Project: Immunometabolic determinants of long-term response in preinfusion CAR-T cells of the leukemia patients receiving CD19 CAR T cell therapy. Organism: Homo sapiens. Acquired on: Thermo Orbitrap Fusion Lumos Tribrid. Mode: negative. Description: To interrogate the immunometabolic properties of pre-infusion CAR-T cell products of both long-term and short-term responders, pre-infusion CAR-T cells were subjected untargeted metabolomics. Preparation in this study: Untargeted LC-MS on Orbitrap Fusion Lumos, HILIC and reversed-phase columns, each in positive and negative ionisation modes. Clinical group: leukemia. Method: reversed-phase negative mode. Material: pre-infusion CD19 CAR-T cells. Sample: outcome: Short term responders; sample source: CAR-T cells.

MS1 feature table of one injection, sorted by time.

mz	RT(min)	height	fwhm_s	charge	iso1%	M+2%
165.8443	1.23	1.0e5	18	-	-	-
585.9338	1.23	1.0e5	3	1	42	56
579.0053	1.23	9.8e4	4	-	-	-
751.2144	1.23	9.5e4	2	-	-	-
525.9308	1.23	9.2e4	3	-	-	-
489.9539	1.23	9.1e4	3	-	-	-
550.9630	1.23	8.5e4	4	-	-	-
722.1218	1.23	8.3e4	2	-	-	-
245.0433	1.23	8.2e4	3	-	-	-
537.0640	1.23	8.2e4	4	-	-	-
236.8876	1.23	8.1e4	13	-	-	-
469.9694	1.23	8.0e4	3	-	-	-
611.9573	1.23	7.9e4	3	-	-	-
552.9609	1.23	7.7e4	3	-	-	-
529.9236	1.23	7.7e4	3	-	-	-
385.0997	1.23	7.4e4	3	-	-	-
457.0517	1.23	7.2e4	3	-	-	-
523.9337	1.23	7.0e4	3	-	-	-
390.0330	1.23	7.0e4	4	-	-	-
526.9389	1.23	6.9e4	3	-	-	-
488.9633	1.23	6.8e4	3	-	-	-
699.2214	1.23	6.6e4	2	-	-	-
530.9817	1.23	6.5e4	3	-	-	-
256.8467	1.23	6.4e4	39	-	-	-
521.0245	1.23	6.3e4	2	-	-	-
259.8165	1.23	6.2e4	6	-	-	-
784.1216	1.23	5.4e4	2	-	-	-
194.9016	1.23	5.4e4	14	-	-	-
619.0026	1.23	5.3e4	3	-	-	-
470.9785	1.23	5.2e4	2	-	-	-
451.0194	1.23	5.1e4	2	-	-	-
404.1054	1.24	4.2e5	2	-	-	-
159.8604	1.24	3.6e5	26	-	-	-
114.9343	1.24	3.5e5	23	-	-	-
202.1023	1.24	3.0e5	3	-	-	-
429.0591	1.24	2.6e5	3	-	-	-
202.4748	1.24	2.2e5	6	-	-	-
507.0741	1.24	2.1e5	4	-	-	-
409.0973	1.24	2.1e5	3	-	-	-
527.9751	1.24	2.0e5	4	1	30	28
257.8196	1.24	1.6e5	16	-	-	-
203.8432	1.24	1.6e5	17	-	-	-
557.0814	1.24	1.6e5	3	-	-	-
433.0044	1.24	1.5e5	3	-	-	-
126.9052	1.24	1.4e5	174	-	-	-
508.0144	1.24	1.4e5	4	1	45	-
487.9569	1.24	1.2e5	4	-	-	-
497.9859	1.24	1.2e5	4	-	-	-
189.8710	1.24	1.2e5	19	-	-	-
277.7708	1.24	1.1e5	9	-	-	-
428.0023	1.24	1.1e5	3	-	-	-
523.0906	1.24	9.9e4	4	-	-	-
132.8680	1.24	8.7e4	46	-	-	-
589.9751	1.24	8.2e4	3	-	-	-
612.9626	1.24	7.6e4	4	-	-	-
551.9551	1.24	7.2e4	3	-	-	-
607.9161	1.24	6.9e4	5	-	-	-
498.9928	1.24	6.6e4	3	-	-	-
426.0037	1.24	6.6e4	3	-	-	-
119.9473	1.24	6.4e4	4	-	-	-
477.0853	1.24	6.4e4	3	-	-	-
560.9926	1.24	6.0e4	3	-	-	-
576.9866	1.24	5.4e4	4	-	-	-
632.2055	1.24	5.1e4	6	-	-	-
115.0403	1.24	5.1e4	97	-	-	-
163.8475	1.25	2.8e5	30	-	-	-
118.9273	1.25	2.6e5	9	-	-	-
255.8226	1.25	1.5e5	17	-	-	-
122.0251	1.25	1.2e5	26	-	-	-
176.8847	1.25	1.1e5	20	-	-	-
121.0297	1.25	8.6e4	95	-	-	-
343.9954	1.25	7.3e4	4	-	-	-
490.9631	1.25	6.1e4	3	-	-	-
202.1196	1.26	8.0e4	10	-	-	-
102.9570	1.27	1.1e5	19	-	-	-
207.0506	1.28	6.6e4	397	-	-	-
244.8979	1.28	5.7e4	14	-	-	-
665.0702	1.28	5.3e4	4	-	-	-
231.8637	1.29	2.8e5	19	-	-	-
128.8783	1.29	8.1e4	29	-	-	-
332.0316	1.29	7.7e4	4	-	-	-
726.0347	1.29	7.2e4	4	-	-	-
748.0160	1.29	5.7e4	3	-	-	-
232.9446	1.29	5.1e4	16	-	-	-
164.9574	1.30	4.0e5	24	-	-	-
658.9871	1.30	2.7e5	5	1	24	-
170.8712	1.30	1.6e5	27	-	-	-
694.9639	1.30	9.0e4	3	-	-	-
686.0156	1.30	6.9e4	4	-	-	-
251.8225	1.31	1.1e5	17	-	-	-
241.8924	1.33	3.9e5	14	-	-	-
182.8970	1.33	5.6e4	44	-	-	-
218.8175	1.34	1.5e5	4	-	-	-
220.8145	1.34	1.3e5	4	-	-	-
223.9019	1.34	7.1e4	18	-	-	-
299.8513	1.34	5.8e4	16	-	-	-
332.7967	1.34	5.3e4	10	-	-	-
309.8800	1.35	9.7e4	13	-	-	-
580.0472	1.36	1.5e5	5	1	16	-
187.9421	1.36	7.8e4	82	-	-	-
126.8812	1.37	1.2e5	31	-	-	-
115.0039	1.37	1.1e5	4	-	-	-
610.9768	1.37	9.8e4	6	-	-	-
371.9015	1.37	6.7e4	12	-	-	-
112.9994	1.38	3.1e5	13	-	-	-
180.8999	1.38	2.2e5	44	-	-	-
221.9030	1.38	1.1e5	12	-	-	-
127.0151	1.39	1.4e5	175	-	-	-
190.8889	1.39	5.6e4	92	-	-	-
197.9035	1.39	3.5e5	17	-	-	-
202.4726	1.39	1.1e5	10	-	-	-
199.9007	1.39	1.0e5	18	-	-	-
400.7842	1.39	5.4e4	12	-	-	-
129.8675	1.40	7.0e4	19	-	-	-
297.8277	1.40	5.3e4	10	-	-	-
187.8740	1.41	1.6e5	20	-	-	-
219.8630	1.41	1.3e5	19	-	-	-
136.8948	1.41	1.0e5	15	-	-	-
166.0182	1.42	1.1e5	4	-	-	-
184.9164	1.42	6.4e4	48	-	-	-
329.8390	1.43	6.7e4	10	-	-	-
309.8569	1.43	5.1e4	9	-	-	-
227.8946	1.44	3.2e5	15	-	-	-
261.8512	1.44	2.2e5	11	-	-	-
352.8542	1.44	2.0e5	9	-	-	-
136.9100	1.44	1.2e5	47	-	-	-
342.8254	1.44	1.2e5	10	-	-	-
420.8417	1.44	1.1e5	10	-	-	-
202.0549	1.45	1.4e5	6	-	-	-
307.8564	1.45	1.1e5	8	-	-	-
192.9295	1.45	8.4e4	13	-	-	-
410.8130	1.45	8.3e4	12	-	-	-
219.8459	1.45	8.0e4	18	-	-	-
123.8781	1.45	5.1e4	23	-	-	-
163.8978	1.46	1.2e5	11	-	-	-
146.0461	1.46	8.1e4	6	-	-	-
265.8511	1.46	5.4e4	10	-	-	-
221.8425	1.46	5.4e4	15	-	-	-
161.8575	1.46	5.4e4	25	-	-	-
275.0887	1.47	1.2e5	4	-	-	-
137.8992	1.47	1.0e5	48	-	-	-
421.9472	1.47	9.2e4	7	-	-	-
202.0580	1.48	3.0e5	6	-	-	-
100.9337	1.48	1.8e5	7	-	-	-
337.0321	1.48	6.7e4	6	-	-	-
442.9880	1.48	6.6e4	5	-	-	-
278.0550	1.48	6.6e4	2	-	-	-
156.8952	1.48	6.0e4	91	-	-	-
159.8941	1.48	5.9e4	50	-	-	-
251.9946	1.48	5.1e4	6	-	-	-
284.9636	1.49	3.5e5	5	-	-	-
286.9607	1.49	3.0e5	5	-	-	-
242.0785	1.49	2.0e5	3	-	-	-
136.8919	1.49	1.8e5	6	-	-	-
250.9839	1.49	1.4e5	5	-	-	-
380.9877	1.49	1.3e5	4	-	-	-
345.0109	1.49	1.1e5	4	-	-	-
389.0037	1.49	5.8e4	6	-	-	-
253.9913	1.49	5.7e4	5	-	-	-
411.9180	1.49	5.6e4	5	1	44	-
141.9127	1.50	4.2e5	4	-	-	-
207.0439	1.50	4.0e5	4	-	-	-
225.0546	1.50	3.5e5	4	-	-	-
427.2920	1.50	3.3e5	3	1	16	-
473.2976	1.50	2.9e5	3	1	18	-
259.0157	1.50	2.8e5	5	-	-	-
351.1767	1.50	2.4e5	4	1	11	37
304.1785	1.50	2.3e5	3	-	-	-
248.9870	1.50	2.2e5	5	-	-	-
338.1397	1.50	2.2e5	4	-	-	-
155.0464	1.50	2.1e5	3	-	-	-
215.0257	1.50	2.0e5	4	-	-	-
260.0235	1.50	2.0e5	5	-	-	-
122.8943	1.50	2.0e5	17	-	-	-
416.1559	1.50	1.8e5	4	1	20	-
400.1398	1.50	1.7e5	4	-	-	-
501.0710	1.50	1.5e5	4	1	25	16
422.9541	1.50	1.4e5	5	-	-	-
143.9098	1.50	1.4e5	4	-	-	-
103.9203	1.50	1.3e5	4	-	-	-
288.9581	1.50	1.3e5	5	-	-	-
321.0161	1.50	1.2e5	6	1	20	-
302.1628	1.50	1.2e5	3	-	-	-
315.0503	1.50	1.1e5	5	-	-	-
391.0166	1.50	1.1e5	4	-	-	-
123.9021	1.50	9.4e4	4	-	-	-
343.1440	1.50	8.7e4	4	-	-	-
492.2044	1.50	8.7e4	2	-	-	-
462.1616	1.50	8.0e4	3	-	-	-
405.0196	1.50	7.9e4	6	1	28	-
246.9925	1.50	7.4e4	3	-	-	-
249.9949	1.50	7.0e4	3	-	-	-
413.0805	1.50	7.0e4	2	-	-	-
340.1366	1.50	6.9e4	3	-	-	-
257.0212	1.50	6.3e4	4	-	-	-
105.9360	1.50	6.2e4	3	-	-	-
151.9415	1.50	6.2e4	3	-	-	-
367.0750	1.50	6.2e4	3	-	-	-
421.0062	1.50	5.9e4	4	-	-	-
217.0225	1.50	5.9e4	3	-	-	-
275.0105	1.50	5.8e4	6	-	-	-
468.1273	1.50	5.8e4	3	-	-	-
403.0518	1.50	5.7e4	3	-	-	-
579.0890	1.50	5.6e4	5	-	-	-
106.9438	1.50	5.5e4	5	-	-	-
262.0214	1.50	5.5e4	5	-	-	-
412.9984	1.50	5.4e4	5	-	-	-
390.1797	1.50	5.2e4	3	-	-	-
569.0589	1.50	5.1e4	4	-	-	-
336.1309	1.51	1.8e5	5	1	15	-
420.0989	1.51	1.6e5	3	1	24	-
341.1477	1.51	1.3e5	4	-	-	-
202.0517	1.51	1.1e5	7	-	-	-
311.0557	1.51	1.1e5	4	-	-	-
202.1024	1.51	1.1e5	3	-	-	-
310.9872	1.51	1.0e5	5	-	-	-
224.0468	1.51	9.7e4	4	-	-	-
346.1732	1.51	8.2e4	3	-	-	-
261.0127	1.51	8.1e4	5	-	-	-
211.0387	1.51	7.7e4	3	-	-	-
406.1271	1.51	7.7e4	4	-	-	-
408.9626	1.51	7.4e4	6	-	-	-
419.1643	1.51	6.8e4	4	-	-	-
214.0181	1.51	6.7e4	5	-	-	-
124.8914	1.51	6.6e4	16	-	-	-
183.8869	1.51	5.6e4	10	-	-	-
124.1220	1.52	1.5e5	4	-	-	-
216.8538	1.52	1.3e5	89	-	-	-
511.1015	1.52	8.0e4	5	-	-	-
613.1404	1.52	7.2e4	4	-	-	-
135.8949	1.52	6.4e4	6	-	-	-
330.9461	1.52	6.3e4	5	-	-	-
132.9236	1.53	1.4e5	7	-	-	-
162.8937	1.53	8.4e4	167	-	-	-
340.9750	1.53	6.8e4	6	-	-	-
160.8929	1.53	6.1e4	168	-	-	-
112.9992	1.54	2.7e5	4	-	-	-
431.9776	1.54	6.5e4	7	-	-	-
135.9022	1.55	3.2e5	45	-	-	-
129.9365	1.55	1.4e5	10	-	-	-
116.9331	1.55	8.1e4	27	-	-	-
213.8732	1.55	7.4e4	8	-	-	-
221.8424	1.55	5.9e4	28	-	-	-
499.9651	1.55	5.6e4	6	-	-	-
118.9269	1.56	2.1e5	4	-	-	-
163.8471	1.56	1.8e5	7	-	-	-
161.8501	1.56	1.8e5	7	-	-	-
219.8626	1.56	1.4e5	8	-	-	-
203.8431	1.56	8.9e4	7	-	-	-
219.8456	1.56	8.3e4	28	-	-	-
211.8308	1.56	7.1e4	7	-	-	-
165.8441	1.56	6.7e4	5	-	-	-
265.8510	1.56	5.2e4	28	-	-	-
193.8160	1.57	1.1e5	9	-	-	-
179.8415	1.57	9.4e4	9	-	-	-
201.8074	1.57	5.8e4	10	-	-	-
241.8922	1.58	3.3e5	28	-	-	-
231.8634	1.58	1.2e5	9	-	-	-
251.8223	1.58	9.3e4	28	-	-	-
201.8036	1.59	1.0e5	6	-	-	-
201.6812	1.59	6.0e4	5	-	-	-
226.9785	1.60	3.3e5	4	-	-	-
309.9011	1.60	2.1e5	4	1	15	-
212.9107	1.60	1.3e5	6	-	-	-
271.8319	1.60	1.2e5	4	-	-	-
429.8597	1.60	1.1e5	3	-	-	-
275.9185	1.60	9.7e4	6	-	-	-
333.8775	1.60	9.2e4	4	-	-	-
410.8127	1.60	9.1e4	7	-	-	-
180.9733	1.60	8.9e4	6	-	-	-
361.8724	1.60	8.8e4	4	-	-	-
371.9011	1.60	8.1e4	6	-	-	-
384.9356	1.60	7.8e4	2	-	-	-
181.8380	1.60	6.3e4	15	-	-	-
411.8933	1.60	6.2e4	2	-	-	-
349.8482	1.60	6.2e4	3	-	-	-
279.8182	1.60	5.9e4	5	-	-	-
439.8885	1.60	5.3e4	4	-	-	-
303.9136	1.61	1.2e5	6	-	-	-
257.8577	1.61	9.7e4	6	-	-	-
213.9185	1.61	8.4e4	6	-	-	-
309.8797	1.61	7.9e4	7	-	-	-
136.8947	1.61	7.3e4	27	-	-	-
258.9158	1.61	6.9e4	7	-	-	-
488.8286	1.61	6.6e4	6	-	-	-
265.8900	1.61	6.2e4	6	-	-	-
414.0436	1.62	4.2e5	3	1	12	-
445.9810	1.62	3.9e5	3	1	18	16
444.9732	1.62	3.8e5	3	-	-	-
404.0148	1.62	2.3e5	3	-	-	-
231.8849	1.62	1.3e5	6	-	-	-
444.0331	1.62	1.2e5	3	-	-	-
466.0149	1.62	1.2e5	4	-	-	-
808.3127	1.62	1.2e5	38	-	-	-
255.8611	1.62	1.1e5	6	-	-	-
116.9327	1.62	9.4e4	37	-	-	-
202.1024	1.62	9.2e4	11	-	-	-
293.8848	1.62	8.5e4	5	-	-	-
485.9737	1.62	8.2e4	3	-	-	-
482.0310	1.62	8.1e4	3	-	-	-
693.1199	1.62	7.8e4	3	-	-	-
540.0543	1.62	6.9e4	5	-	-	-
406.0119	1.62	6.6e4	3	-	-	-
356.0898	1.62	5.4e4	5	-	-	-
502.9319	1.62	5.2e4	3	1	40	-
434.9445	1.63	1.1e5	3	1	43	25
512.9605	1.63	1.1e5	3	-	-	-
199.0386	1.64	2.0e5	3	-	-	-
111.0202	1.64	1.9e5	33	-	-	-
201.6856	1.65	1.4e5	5	-	-	-
202.0476	1.65	1.0e5	3	-	-	-
202.1120	1.65	8.9e4	6	-	-	-
460.9684	1.65	7.3e4	3	-	-	-
384.0331	1.66	2.0e5	4	1	10	-
461.9762	1.66	1.4e5	4	-	-	-
202.8093	1.67	5.8e4	10	-	-	-
157.0121	1.68	3.8e5	7	1	4	-
231.9677	1.68	3.7e5	5	-	-	-
201.0399	1.68	1.6e5	4	-	-	-
239.9130	1.68	1.3e5	7	-	-	-
225.9154	1.68	9.9e4	8	-	-	-
144.9595	1.68	8.9e4	7	-	-	-
217.8833	1.68	7.0e4	7	-	-	-
215.8863	1.69	4.0e5	7	-	-	-
171.9472	1.69	3.0e5	7	-	-	-
223.9182	1.69	2.5e5	8	-	-	-
118.9269	1.69	2.1e5	24	-	-	-
188.9495	1.69	1.9e5	8	-	-	-
146.9832	1.69	1.7e5	6	-	-	-
178.9206	1.69	1.4e5	7	-	-	-
208.9831	1.69	1.2e5	7	-	-	-
257.8194	1.69	1.1e5	17	-	-	-
259.8718	1.69	1.0e5	8	-	-	-
255.8223	1.69	9.9e4	10	-	-	-
243.9681	1.69	8.3e4	6	-	-	-
189.9574	1.69	7.4e4	8	-	-	-
228.9423	1.69	7.3e4	8	-	-	-
148.9803	1.69	6.4e4	6	-	-	-
350.8747	1.70	7.7e4	8	-	-	-
229.9527	1.70	6.1e4	7	-	-	-
190.9497	1.70	5.5e4	7	-	-	-
127.8704	1.73	4.0e5	16	-	-	-
114.9342	1.73	3.0e5	5	-	-	-
112.9991	1.74	2.6e5	8	-	-	-
112.9994	1.77	2.8e5	7	-	-	-
114.9342	1.79	3.0e5	4	-	-	-
215.9048	1.79	1.1e5	18	-	-	-
213.8732	1.79	7.4e4	17	-	-	-
446.9649	1.80	5.3e4	13	-	-	-
237.9306	1.80	5.2e4	18	-	-	-
129.9364	1.81	1.4e5	2	-	-	-
369.0220	1.81	8.2e4	12	-	-	-
445.9570	1.81	5.5e4	13	-	-	-
227.8945	1.83	3.1e5	28	-	-	-
202.0378	1.83	5.6e4	12	-	-	-
297.8274	1.85	6.2e4	18	-	-	-
328.0588	1.86	6.3e4	8	-	-	-
329.8387	1.87	7.6e4	18	-	-	-
231.9318	1.88	2.6e5	82	1	14	80
420.8414	1.88	2.1e5	16	-	-	-
309.8567	1.88	1.0e5	18	-	-	-
112.9993	1.89	3.0e5	5	-	-	-
236.9292	1.89	1.4e5	27	-	-	-
163.8977	1.89	1.2e5	20	-	-	-
119.9076	1.89	1.2e5	19	-	-	-
147.0301	1.89	9.4e4	7	-	-	-
116.9333	1.89	6.5e4	8	-	-	-
350.8586	1.89	6.0e4	16	-	-	-
143.9357	1.89	5.1e4	35	-	-	-
488.8287	1.90	6.7e4	15	-	-	-
375.8437	1.90	5.4e4	15	-	-	-
129.9365	1.90	1.5e5	6	-	-	-
197.9034	1.91	2.9e5	28	-	-	-
229.8745	1.91	6.9e4	28	-	-	-
217.9020	1.91	6.7e4	18	-	-	-
209.9268	1.91	5.6e4	19	-	-	-
252.9163	1.91	5.3e4	15	-	-	-
342.8252	1.92	1.2e5	17	-	-	-
199.9005	1.92	1.0e5	28	-	-	-
378.7787	1.92	7.2e4	16	-	-	-
205.9352	1.92	7.0e4	27	-	-	-
261.8511	1.94	3.4e5	27	-	-	-
114.9343	1.94	3.0e5	15	-	-	-
307.8562	1.94	2.0e5	16	-	-	-
192.9293	1.94	1.4e5	67	-	-	-
239.9031	1.94	1.2e5	16	-	-	-
179.9364	1.95	7.5e4	28	-	-	-
101.9411	1.95	7.5e4	37	-	-	-
285.9088	1.95	6.0e4	18	-	-	-
112.9996	1.99	2.9e5	10	-	-	-
506.8725	1.99	1.4e5	3	-	-	-
461.8754	1.99	5.9e4	12	-	-	-
306.4207	2.00	7.6e4	10	2	46	-
394.8895	2.00	6.4e4	11	-	-	-
339.9419	2.00	5.4e4	12	-	-	-
361.9501	2.01	3.5e5	11	-	-	-
217.0271	2.01	2.3e5	9	-	-	-
487.9733	2.01	1.9e5	9	1	25	-
263.0329	2.01	1.4e5	9	-	-	-
253.0040	2.01	1.1e5	10	-	-	-
